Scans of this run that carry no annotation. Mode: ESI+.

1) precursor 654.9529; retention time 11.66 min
1) 117.097: 38
2) 158.969: 39
3) 226.957: 67
4) 432.277: 38
5) 438.292: 36
6) 446.282: 48
7) 453.282: 36
8) 482.320: 45
9) 511.337: 38
10) 526.343: 45
11) 554.372: 53
12) 576.388: 36
13) 620.915: 36
14) 651.429: 62
15) 651.774: 48
16) 652.436: 60
17) 652.677: 100
18) 652.944: 60

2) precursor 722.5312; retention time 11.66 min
1) 117.096: 57
2) 175.139: 52
3) 380.249: 63
4) 389.254: 67
5) 409.271: 90
6) 438.290: 100
7) 438.791: 42
8) 447.296: 84
9) 467.311: 90
10) 467.814: 47
11) 496.332: 96
12) 496.834: 43
13) 505.336: 72
14) 525.353: 68
15) 554.376: 50
16) 563.377: 64
17) 621.419: 73
18) 679.463: 82

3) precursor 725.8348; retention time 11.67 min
1) 117.096: 4
2) 380.250: 6
3) 389.253: 6
4) 409.269: 7
5) 438.292: 10
6) 438.792: 4
7) 447.294: 7
8) 467.311: 9
9) 467.813: 5
10) 496.333: 7
11) 496.834: 4
12) 505.338: 6
13) 525.353: 6
14) 554.375: 5
15) 563.376: 5
16) 621.419: 6
17) 679.461: 7
18) 725.835: 100

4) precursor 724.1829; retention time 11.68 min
1) 117.096: 56
2) 175.137: 52
3) 380.249: 55
4) 389.254: 57
5) 409.271: 100
6) 438.291: 92
7) 438.792: 55
8) 447.295: 91
9) 467.311: 92
10) 467.815: 54
11) 496.334: 79
12) 496.837: 45
13) 505.336: 79
14) 525.353: 53
15) 554.374: 41
16) 563.378: 63
17) 621.420: 56
18) 679.463: 80

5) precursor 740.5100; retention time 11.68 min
1) 117.096: 4
2) 175.138: 3
3) 389.254: 3
4) 409.270: 4
5) 431.284: 5
6) 438.292: 4
7) 447.294: 4
8) 460.305: 4
9) 467.312: 5
10) 489.323: 5
11) 496.331: 4
12) 505.335: 3
13) 518.346: 4
14) 547.368: 3
15) 621.417: 3
16) 679.460: 3
17) 737.504: 5
18) 740.510: 100

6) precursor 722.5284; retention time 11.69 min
1) 117.096: 57
2) 175.138: 51
3) 380.250: 65
4) 389.253: 58
5) 409.270: 73
6) 438.290: 100
7) 438.790: 38
8) 447.293: 77
9) 467.312: 91
10) 467.813: 42
11) 496.333: 86
12) 496.835: 45
13) 505.336: 69
14) 525.353: 63
15) 554.374: 46
16) 563.378: 59
17) 621.422: 67
18) 679.462: 76

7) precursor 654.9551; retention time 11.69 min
1) 226.955: 51
2) 233.179: 65
3) 361.218: 56
4) 409.268: 65
5) 424.274: 62
6) 438.288: 81
7) 468.304: 48
8) 475.310: 55
9) 482.316: 61
10) 511.340: 80
11) 526.340: 48
12) 540.359: 55
13) 540.857: 56
14) 554.376: 55
15) 627.423: 50
16) 651.438: 48
17) 652.437: 100
18) 652.937: 80

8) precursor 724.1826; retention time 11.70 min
1) 117.096: 71
2) 175.137: 46
3) 380.250: 66
4) 389.253: 66
5) 409.270: 89
6) 438.291: 86
7) 438.791: 44
8) 447.296: 100
9) 467.311: 93
10) 467.815: 44
11) 496.333: 74
12) 496.834: 48
13) 505.337: 83
14) 525.353: 72
15) 554.373: 43
16) 563.378: 68
17) 621.420: 71
18) 679.462: 96

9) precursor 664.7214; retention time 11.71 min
1) 226.956: 100
2) 409.269: 49
3) 424.273: 38
4) 438.289: 77
5) 447.292: 40
6) 467.313: 45
7) 489.323: 38
8) 496.331: 76
9) 496.836: 38
10) 518.340: 42
11) 525.350: 87
12) 554.372: 41
13) 554.875: 46
14) 583.396: 58
15) 583.901: 45
16) 612.418: 48
17) 621.416: 39
18) 661.794: 49

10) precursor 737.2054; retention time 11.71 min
1) 117.097: 66
2) 175.138: 70
3) 373.239: 69
4) 389.254: 58
5) 402.262: 74
6) 409.271: 62
7) 431.282: 87
8) 433.280: 63
9) 438.291: 100
10) 447.297: 63
11) 460.306: 89
12) 467.311: 86
13) 489.324: 77
14) 505.337: 63
15) 518.348: 70
16) 547.363: 64
17) 679.463: 68
18) 723.490: 59

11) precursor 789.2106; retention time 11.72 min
1) 99.085: 3
2) 117.096: 3
3) 175.138: 3
4) 405.250: 3
5) 417.267: 4
6) 424.274: 3
7) 446.286: 5
8) 447.295: 4
9) 475.309: 4
10) 504.336: 3
11) 511.340: 3
12) 562.367: 3
13) 579.377: 3
14) 621.417: 4
15) 679.457: 3
16) 740.173: 5
17) 740.513: 6
18) 789.210: 100

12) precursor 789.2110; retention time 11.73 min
1) 99.086: 4
2) 117.097: 4
3) 157.128: 4
4) 175.136: 4
5) 417.268: 3
6) 438.293: 4
7) 446.285: 3
8) 447.294: 4
9) 467.309: 4
10) 475.308: 5
11) 496.340: 3
12) 504.330: 4
13) 525.351: 3
14) 533.351: 3
15) 621.420: 3
16) 740.514: 7
17) 786.526: 3
18) 789.208: 100

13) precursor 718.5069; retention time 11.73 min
1) 117.096: 91
2) 175.139: 63
3) 186.128: 57
4) 380.249: 65
5) 389.254: 74
6) 409.270: 63
7) 438.292: 82
8) 447.294: 100
9) 467.312: 82
10) 496.334: 60
11) 505.337: 96
12) 525.354: 61
13) 554.374: 48
14) 563.380: 77
15) 621.421: 75
16) 679.461: 74
17) 714.984: 69
18) 715.231: 55

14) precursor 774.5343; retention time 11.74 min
1) 117.096: 5
2) 172.114: 4
3) 226.955: 4
4) 389.258: 4
5) 419.265: 4
6) 424.277: 7
7) 438.293: 4
8) 453.295: 4
9) 482.318: 5
10) 496.330: 5
11) 511.341: 4
12) 540.358: 6
13) 725.504: 13
14) 725.836: 18
15) 726.172: 8
16) 726.509: 6
17) 737.497: 4
18) 774.535: 100

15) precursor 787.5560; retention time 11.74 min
1) 99.085: 52
2) 117.095: 100
3) 175.139: 69
4) 388.249: 53
5) 409.269: 50
6) 446.283: 79
7) 447.294: 70
8) 475.310: 78
9) 505.338: 82
10) 533.354: 77
11) 679.455: 57
12) 725.495: 53
13) 725.846: 59
14) 737.500: 81
15) 740.172: 67
16) 740.512: 77
17) 740.847: 56
18) 784.201: 73

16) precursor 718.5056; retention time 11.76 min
1) 117.096: 87
2) 175.137: 74
3) 380.249: 50
4) 389.256: 71
5) 409.269: 60
6) 438.290: 95
7) 447.294: 98
8) 467.314: 100
9) 496.331: 76
10) 496.830: 39
11) 505.335: 80
12) 525.353: 54
13) 554.374: 46
14) 563.378: 71
15) 621.421: 69
16) 679.459: 94
17) 714.977: 67
18) 715.231: 56

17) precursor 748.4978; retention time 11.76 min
1) 725.499: 100
2) 725.834: 99
3) 726.170: 65
4) 726.501: 40
5) 726.839: 17
6) 744.839: 20
7) 745.177: 15
8) 745.515: 7
9) 745.846: 4

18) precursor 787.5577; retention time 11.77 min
1) 99.086: 61
2) 117.096: 92
3) 175.139: 100
4) 417.265: 81
5) 438.290: 90
6) 446.289: 82
7) 447.291: 63
8) 475.310: 96
9) 504.330: 78
10) 504.835: 57
11) 533.356: 70
12) 554.370: 64
13) 679.463: 58
14) 737.507: 72
15) 753.489: 67
16) 784.539: 75
17) 785.516: 69
18) 786.021: 73

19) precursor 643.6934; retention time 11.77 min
1) 345.215: 13
2) 367.224: 14
3) 446.295: 17
4) 453.303: 15
5) 460.307: 21
6) 489.324: 18
7) 504.328: 17
8) 511.339: 14
9) 519.334: 13
10) 547.363: 16
11) 554.378: 23
12) 555.374: 15
13) 570.873: 13
14) 583.398: 18
15) 640.413: 100
16) 640.912: 77
17) 641.427: 56
18) 641.924: 26

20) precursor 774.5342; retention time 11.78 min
1) 117.097: 6
2) 226.954: 4
3) 395.254: 4
4) 409.267: 4
5) 424.277: 6
6) 453.296: 5
7) 467.311: 6
8) 482.317: 4
9) 496.333: 5
10) 505.339: 4
11) 511.338: 5
12) 525.352: 4
13) 679.457: 4
14) 725.499: 10
15) 725.837: 11
16) 726.171: 8
17) 737.505: 5
18) 774.534: 100

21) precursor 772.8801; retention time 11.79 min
1) 117.097: 67
2) 157.129: 39
3) 175.136: 39
4) 186.129: 35
5) 226.957: 52
6) 419.260: 35
7) 424.276: 39
8) 453.291: 36
9) 467.312: 38
10) 482.314: 57
11) 505.337: 34
12) 511.334: 33
13) 569.383: 42
14) 621.424: 33
15) 725.499: 79
16) 725.834: 100
17) 726.171: 63
18) 737.507: 34

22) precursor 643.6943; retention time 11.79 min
1) 117.096: 28
2) 373.236: 30
3) 431.280: 23
4) 433.281: 25
5) 438.292: 26
6) 460.303: 25
7) 467.315: 28
8) 489.318: 32
9) 496.333: 35
10) 511.335: 32
11) 525.361: 24
12) 526.350: 30
13) 547.371: 27
14) 583.895: 27
15) 640.413: 93
16) 640.918: 100
17) 641.419: 69
18) 641.916: 28

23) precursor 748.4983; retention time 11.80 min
1) 725.502: 100
2) 725.835: 90
3) 726.171: 67
4) 726.504: 42
5) 726.841: 20
6) 727.174: 4
7) 744.840: 29
8) 745.183: 33
9) 745.515: 21
10) 745.849: 9
11) 746.180: 4

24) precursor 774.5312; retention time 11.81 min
1) 117.096: 6
2) 226.956: 3
3) 395.254: 3
4) 424.278: 3
5) 438.287: 3
6) 447.296: 3
7) 453.295: 5
8) 467.310: 3
9) 482.319: 5
10) 496.335: 4
11) 511.340: 4
12) 525.356: 4
13) 540.862: 3
14) 725.500: 6
15) 725.834: 8
16) 726.165: 7
17) 767.517: 4
18) 774.533: 100

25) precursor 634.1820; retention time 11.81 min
1) 90.983: 4
2) 158.969: 16
3) 226.955: 45
4) 362.933: 3
5) 380.244: 3
6) 403.242: 4
7) 431.286: 5
8) 461.298: 4
9) 496.336: 3
10) 504.327: 3
11) 519.337: 4
12) 525.354: 3
13) 533.357: 7
14) 585.397: 3
15) 613.413: 3
16) 631.409: 12
17) 632.400: 5
18) 634.180: 100

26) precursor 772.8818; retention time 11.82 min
1) 117.096: 70
2) 175.137: 52
3) 226.956: 46
4) 395.258: 46
5) 409.269: 44
6) 419.263: 52
7) 438.288: 53
8) 447.292: 43
9) 453.299: 56
10) 477.306: 44
11) 482.316: 68
12) 511.338: 67
13) 525.358: 44
14) 679.459: 45
15) 725.502: 88
16) 725.835: 100
17) 726.175: 43
18) 726.506: 59

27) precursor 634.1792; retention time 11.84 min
1) 90.981: 5
2) 133.091: 3
3) 158.969: 14
4) 226.955: 27
5) 402.260: 3
6) 424.274: 3
7) 432.274: 3
8) 438.292: 5
9) 460.303: 3
10) 496.335: 3
11) 496.833: 3
12) 505.334: 3
13) 525.354: 4
14) 525.851: 6
15) 540.360: 4
16) 631.411: 10
17) 632.415: 6
18) 634.178: 100

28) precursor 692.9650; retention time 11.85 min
1) 87.050: 8
2) 117.096: 12
3) 157.126: 7
4) 467.315: 8
5) 468.297: 10
6) 482.314: 8
7) 496.330: 11
8) 497.326: 12
9) 511.334: 8
10) 526.352: 7
11) 554.372: 9
12) 628.409: 9
13) 656.440: 8
14) 678.457: 8
15) 681.451: 7
16) 689.460: 14
17) 689.969: 8
18) 692.966: 100

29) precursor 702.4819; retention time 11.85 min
1) 90.981: 20
2) 117.096: 29
3) 158.969: 22
4) 226.954: 100
5) 409.268: 20
6) 424.273: 25
7) 438.295: 24
8) 460.304: 23
9) 467.312: 25
10) 554.378: 18
11) 569.384: 18
12) 606.396: 16
13) 679.459: 19
14) 681.958: 26
15) 698.955: 37
16) 699.468: 34
17) 699.977: 25
18) 702.485: 59

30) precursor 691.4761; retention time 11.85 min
1) 117.097: 37
2) 175.137: 50
3) 216.925: 46
4) 226.954: 39
5) 410.259: 45
6) 424.272: 43
7) 438.292: 60
8) 447.291: 38
9) 504.326: 47
10) 505.323: 38
11) 525.351: 40
12) 554.377: 38
13) 641.935: 39
14) 679.452: 41
15) 688.720: 40
16) 688.965: 65
17) 689.214: 69
18) 689.462: 100

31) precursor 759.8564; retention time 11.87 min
1) 117.097: 4
2) 175.139: 3
3) 226.955: 3
4) 389.255: 4
5) 402.261: 4
6) 431.284: 5
7) 433.277: 4
8) 438.289: 4
9) 447.294: 5
10) 460.304: 4
11) 467.310: 4
12) 489.325: 4
13) 518.345: 5
14) 525.354: 3
15) 665.443: 4
16) 737.498: 3
17) 756.999: 4
18) 759.858: 100

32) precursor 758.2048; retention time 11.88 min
1) 117.097: 95
2) 157.128: 73
3) 380.247: 66
4) 402.262: 73
5) 431.283: 75
6) 438.291: 74
7) 438.793: 66
8) 460.307: 100
9) 467.312: 78
10) 489.324: 75
11) 518.345: 59
12) 547.362: 65
13) 576.388: 60
14) 621.419: 91
15) 723.486: 58
16) 754.510: 57
17) 755.182: 60
18) 756.500: 90

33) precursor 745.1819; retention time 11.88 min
1) 117.098: 6
2) 380.246: 6
3) 409.269: 8
4) 438.293: 9
5) 447.296: 6
6) 467.313: 7
7) 525.355: 6
8) 621.419: 7
9) 679.463: 7
10) 725.499: 39
11) 725.833: 43
12) 726.169: 28
13) 726.500: 10
14) 737.500: 7
15) 743.004: 9
16) 743.254: 7
17) 743.503: 8
18) 745.183: 100

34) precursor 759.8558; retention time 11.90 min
1) 117.096: 3
2) 157.127: 3
3) 175.137: 3
4) 373.237: 4
5) 375.235: 3
6) 402.261: 4
7) 433.280: 3
8) 438.293: 5
9) 447.292: 3
10) 460.300: 4
11) 467.311: 4
12) 489.320: 5
13) 496.327: 4
14) 518.343: 4
15) 525.352: 3
16) 547.363: 3
17) 737.503: 4
18) 759.857: 100

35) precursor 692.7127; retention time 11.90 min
1) 117.097: 7
2) 175.136: 6
3) 226.956: 13
4) 389.253: 6
5) 409.266: 7
6) 438.290: 5
7) 438.790: 5
8) 460.305: 6
9) 467.308: 5
10) 496.333: 6
11) 525.352: 8
12) 554.379: 5
13) 612.417: 6
14) 612.910: 6
15) 613.410: 6
16) 679.454: 6
17) 689.456: 8
18) 692.714: 100

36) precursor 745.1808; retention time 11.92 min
1) 117.096: 7
2) 389.254: 5
3) 409.268: 7
4) 438.288: 9
5) 438.792: 4
6) 447.297: 7
7) 467.310: 10
8) 496.333: 7
9) 505.335: 5
10) 525.356: 5
11) 563.373: 5
12) 621.414: 5
13) 679.464: 5
14) 725.497: 14
15) 725.836: 14
16) 726.170: 8
17) 737.501: 5
18) 745.180: 100

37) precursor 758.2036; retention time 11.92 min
1) 117.096: 100
2) 157.127: 56
3) 233.178: 52
4) 373.241: 58
5) 380.249: 52
6) 431.281: 82
7) 438.291: 57
8) 447.294: 54
9) 460.304: 55
10) 467.314: 72
11) 489.323: 93
12) 496.331: 60
13) 505.333: 55
14) 518.345: 58
15) 563.379: 63
16) 665.447: 54
17) 737.501: 70
18) 756.492: 67

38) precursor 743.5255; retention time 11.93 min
1) 175.136: 37
2) 389.252: 37
3) 409.268: 54
4) 438.289: 62
5) 447.294: 52
6) 467.310: 51
7) 496.332: 44
8) 525.353: 42
9) 621.418: 46
10) 679.461: 43
11) 725.504: 60
12) 725.834: 59
13) 726.167: 40
14) 737.497: 43
15) 740.178: 61
16) 740.243: 40
17) 740.507: 100
18) 740.840: 57

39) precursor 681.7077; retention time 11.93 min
1) 87.048: 4
2) 133.090: 3
3) 417.263: 4
4) 439.282: 4
5) 447.293: 4
6) 468.308: 4
7) 497.321: 5
8) 526.343: 5
9) 555.357: 4
10) 569.384: 3
11) 577.382: 5
12) 598.398: 3
13) 613.412: 4
14) 678.198: 4
15) 678.414: 7
16) 678.707: 3
17) 679.459: 4
18) 681.707: 100

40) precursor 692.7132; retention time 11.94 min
1) 175.138: 7
2) 186.130: 6
3) 226.954: 5
4) 233.179: 5
5) 380.249: 5
6) 389.254: 5
7) 409.269: 6
8) 438.290: 8
9) 467.314: 5
10) 525.350: 10
11) 526.340: 6
12) 554.375: 6
13) 583.397: 5
14) 665.441: 4
15) 689.203: 5
16) 689.449: 5
17) 690.459: 4
18) 692.713: 100

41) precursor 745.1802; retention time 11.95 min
1) 117.097: 5
2) 380.248: 6
3) 389.251: 5
4) 409.269: 8
5) 438.289: 9
6) 447.296: 7
7) 467.310: 9
8) 496.330: 5
9) 505.337: 6
10) 525.352: 6
11) 563.376: 5
12) 621.418: 5
13) 679.462: 5
14) 725.500: 6
15) 725.837: 5
16) 726.172: 5
17) 737.502: 6
18) 745.182: 100

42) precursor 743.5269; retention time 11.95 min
1) 117.097: 43
2) 175.138: 51
3) 380.248: 44
4) 389.254: 45
5) 409.268: 70
6) 438.291: 87
7) 447.295: 64
8) 467.310: 68
9) 496.333: 73
10) 505.336: 51
11) 525.350: 48
12) 563.379: 59
13) 621.419: 49
14) 679.458: 61
15) 725.495: 43
16) 737.501: 74
17) 740.245: 59
18) 740.504: 100

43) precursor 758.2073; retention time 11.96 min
1) 117.096: 65
2) 175.137: 63
3) 380.250: 68
4) 402.261: 65
5) 409.269: 71
6) 431.281: 74
7) 433.277: 80
8) 438.289: 77
9) 447.292: 82
10) 460.307: 79
11) 467.311: 100
12) 489.323: 82
13) 496.332: 90
14) 518.348: 80
15) 547.366: 91
16) 607.405: 62
17) 737.506: 75
18) 756.493: 83

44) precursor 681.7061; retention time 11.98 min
1) 99.085: 4
2) 417.259: 5
3) 431.286: 4
4) 439.276: 5
5) 447.294: 4
6) 453.295: 5
7) 467.307: 4
8) 489.324: 4
9) 496.332: 6
10) 496.836: 5
11) 504.328: 5
12) 511.339: 5
13) 533.348: 4
14) 554.374: 4
15) 555.366: 4
16) 577.378: 5
17) 679.467: 5
18) 681.708: 100

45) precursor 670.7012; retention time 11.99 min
1) 87.048: 5
2) 117.097: 6
3) 175.138: 5
4) 226.954: 6
5) 359.230: 4
6) 410.259: 4
7) 424.277: 4
8) 447.300: 4
9) 461.293: 3
10) 463.286: 3
11) 511.343: 3
12) 519.337: 3
13) 533.352: 4
14) 547.357: 3
15) 667.192: 4
16) 667.447: 6
17) 667.699: 5
18) 670.702: 100

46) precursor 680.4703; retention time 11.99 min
1) 99.087: 21
2) 117.095: 21
3) 158.969: 14
4) 431.287: 16
5) 438.291: 16
6) 447.293: 16
7) 467.309: 21
8) 496.326: 15
9) 496.826: 14
10) 505.335: 15
11) 525.353: 19
12) 666.210: 18
13) 677.216: 24
14) 677.408: 100
15) 677.948: 18
16) 678.201: 15
17) 678.409: 42
18) 680.461: 19

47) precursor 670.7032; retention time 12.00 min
1) 133.092: 4
2) 226.953: 4
3) 410.258: 4
4) 446.286: 4
5) 475.301: 4
6) 497.319: 4
7) 525.334: 3
8) 540.358: 4
9) 548.356: 3
10) 555.371: 4
11) 563.376: 4
12) 569.379: 4
13) 584.382: 5
14) 591.386: 4
15) 667.203: 6
16) 667.450: 7
17) 667.700: 4
18) 670.701: 100

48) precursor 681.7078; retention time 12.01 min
1) 117.094: 4
2) 389.251: 4
3) 409.772: 4
4) 438.289: 5
5) 446.289: 4
6) 447.293: 5
7) 460.300: 6
8) 467.309: 6
9) 496.337: 5
10) 497.327: 3
11) 525.350: 4
12) 526.336: 4
13) 554.372: 4
14) 585.378: 4
15) 591.889: 4
16) 678.414: 5
17) 679.453: 6
18) 681.708: 100

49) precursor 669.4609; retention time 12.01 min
1) 158.967: 15
2) 175.136: 10
3) 226.956: 38
4) 409.771: 10
5) 417.267: 15
6) 447.283: 12
7) 475.310: 10
8) 533.353: 10
9) 555.364: 11
10) 562.376: 11
11) 665.955: 53
12) 666.208: 99
13) 666.456: 100
14) 666.711: 77
15) 666.951: 45
16) 667.108: 19
17) 667.204: 28
18) 667.445: 20

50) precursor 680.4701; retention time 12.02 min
1) 117.096: 24
2) 157.127: 22
3) 175.138: 23
4) 380.251: 26
5) 389.251: 21
6) 409.271: 32
7) 447.296: 24
8) 453.295: 26
9) 460.298: 24
10) 496.332: 23
11) 525.353: 25
12) 562.377: 22
13) 563.367: 27
14) 621.415: 22
15) 677.411: 100
16) 677.461: 47
17) 678.417: 51
18) 680.469: 23

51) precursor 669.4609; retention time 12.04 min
1) 115.080: 11
2) 117.095: 13
3) 158.969: 18
4) 175.137: 14
5) 226.955: 26
6) 467.314: 14
7) 489.327: 11
8) 511.341: 13
9) 525.354: 14
10) 555.367: 11
11) 665.956: 77
12) 666.204: 72
13) 666.457: 100
14) 666.706: 38
15) 666.958: 40
16) 667.107: 22
17) 667.205: 16
18) 667.451: 26

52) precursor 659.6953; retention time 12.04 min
1) 117.097: 4
2) 226.956: 6
3) 380.246: 4
4) 409.268: 3
5) 424.279: 3
6) 460.310: 3
7) 482.325: 4
8) 526.348: 3
9) 554.375: 4
10) 569.375: 3
11) 583.394: 3
12) 613.411: 4
13) 621.417: 3
14) 645.177: 3
15) 656.192: 6
16) 656.445: 8
17) 656.694: 4
18) 659.696: 100

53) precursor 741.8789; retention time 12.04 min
1) 117.096: 45
2) 380.248: 54
3) 389.253: 55
4) 409.271: 75
5) 438.290: 100
6) 447.294: 75
7) 467.312: 94
8) 467.814: 55
9) 496.332: 94
10) 496.834: 49
11) 505.336: 63
12) 525.353: 64
13) 554.375: 46
14) 563.377: 47
15) 621.422: 50
16) 679.462: 65
17) 737.504: 75
18) 740.245: 49

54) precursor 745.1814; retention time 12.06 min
1) 117.096: 5
2) 380.249: 5
3) 389.253: 6
4) 409.269: 8
5) 438.291: 9
6) 447.294: 7
7) 467.311: 8
8) 467.813: 5
9) 496.333: 8
10) 496.834: 5
11) 505.337: 6
12) 525.352: 6
13) 554.375: 5
14) 563.378: 4
15) 621.419: 5
16) 679.460: 6
17) 737.503: 6
18) 745.181: 100

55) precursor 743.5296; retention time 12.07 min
1) 117.097: 61
2) 186.129: 54
3) 380.250: 55
4) 389.253: 66
5) 409.270: 67
6) 438.290: 100
7) 447.295: 88
8) 467.312: 90
9) 467.814: 49
10) 496.333: 79
11) 496.834: 65
12) 505.336: 76
13) 525.357: 62
14) 554.374: 61
15) 563.375: 65
16) 621.418: 83
17) 679.462: 72
18) 737.503: 81

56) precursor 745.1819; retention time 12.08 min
1) 117.096: 5
2) 380.248: 6
3) 389.253: 6
4) 409.271: 8
5) 409.771: 4
6) 438.292: 9
7) 447.295: 8
8) 467.312: 8
9) 467.813: 6
10) 496.333: 10
11) 505.338: 6
12) 525.353: 7
13) 554.374: 6
14) 563.377: 5
15) 621.419: 5
16) 679.462: 7
17) 737.503: 8
18) 745.181: 100

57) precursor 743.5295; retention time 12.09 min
1) 117.096: 56
2) 175.137: 49
3) 380.250: 59
4) 389.253: 66
5) 409.268: 75
6) 438.291: 89
7) 438.791: 43
8) 447.294: 84
9) 467.312: 100
10) 496.332: 76
11) 505.336: 62
12) 525.354: 70
13) 525.854: 47
14) 554.377: 58
15) 563.379: 58
16) 621.420: 76
17) 679.461: 72
18) 737.503: 84

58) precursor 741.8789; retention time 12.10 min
1) 117.097: 50
2) 175.137: 51
3) 380.251: 62
4) 389.254: 60
5) 409.270: 86
6) 438.290: 100
7) 447.294: 74
8) 467.310: 94
9) 496.331: 87
10) 496.834: 43
11) 505.335: 63
12) 525.353: 76
13) 554.372: 52
14) 563.378: 48
15) 583.395: 44
16) 621.419: 60
17) 679.461: 64
18) 737.503: 70

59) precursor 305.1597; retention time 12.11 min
1) 91.059: 5
2) 212.242: 13
3) 303.144: 17
4) 305.159: 100

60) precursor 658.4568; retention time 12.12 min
1) 117.099: 81
2) 175.136: 59
3) 216.927: 92
4) 226.956: 100
5) 373.237: 61
6) 424.274: 90
7) 431.279: 72
8) 438.286: 59
9) 439.280: 54
10) 447.295: 73
11) 489.320: 59
12) 496.325: 61
13) 518.340: 69
14) 562.367: 63
15) 583.394: 59
16) 621.427: 64
17) 656.444: 65
18) 656.945: 58

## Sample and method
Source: Mus musculus
Instrument: impact
Preparation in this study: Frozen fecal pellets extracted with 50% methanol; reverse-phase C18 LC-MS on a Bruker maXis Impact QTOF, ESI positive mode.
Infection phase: post
Health: healthy
Treatment: uninfected control
Method: LC-MS C18 positive ESI, maXis Impact
Time: day 7 post-infection
Latitude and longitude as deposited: 32.84 N, 117.26 W
Material: feces
Extract: 50% methanol
Keywords: Chagas, fecal, Trypanosoma cruzi
MassIVE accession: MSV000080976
